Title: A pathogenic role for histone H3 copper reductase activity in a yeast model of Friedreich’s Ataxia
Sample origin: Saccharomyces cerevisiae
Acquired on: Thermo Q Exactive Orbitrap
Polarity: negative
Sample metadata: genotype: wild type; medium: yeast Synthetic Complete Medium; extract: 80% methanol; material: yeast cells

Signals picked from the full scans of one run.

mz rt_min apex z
547.1669 7.38 3.6e5 -
139.0056 7.38 3.5e5 -
232.0817 7.38 3.4e5 -
399.0444 7.38 3.2e5 -
299.0973 7.38 2.7e5 -
73.0280 7.38 2.3e5 -
390.1428 7.38 2.1e5 -
427.1251 7.38 2.1e5 -
173.0553 7.38 1.9e5 -
219.0438 7.38 1.1e5 -
97.0280 7.38 1.0e5 -
243.0266 7.43 1.5e6 -
318.0755 7.43 1.3e6 -
367.1710 7.43 1.1e6 -
362.1194 7.43 1.1e6 -
245.0884 7.43 8.2e5 -
229.0820 7.43 7.2e5 -
359.1559 7.43 5.6e5 -
125.0229 7.43 4.7e5 -
362.1021 7.43 4.4e5 -
170.9956 7.43 4.2e5 -
320.0911 7.43 3.8e5 -
344.1453 7.43 3.8e5 -
318.1296 7.43 3.5e5 -
83.0124 7.43 3.2e5 -
393.0791 7.43 3.0e5 -
237.0429 7.43 2.0e5 -
89.0324 7.43 1.9e5 -
343.0625 7.43 1.8e5 -
357.0877 7.43 1.8e5 -
344.0910 7.43 1.5e5 -
73.7918 7.48 1.1e6 -
511.1186 7.48 6.9e5 2
307.0597 7.48 6.3e5 -
377.1124 7.48 4.0e5 -
325.1889 7.48 4.0e5 -
73.7906 7.48 3.4e5 -
467.0547 7.48 3.2e5 -
385.1454 7.48 3.1e5 -
345.1403 7.48 2.9e5 -
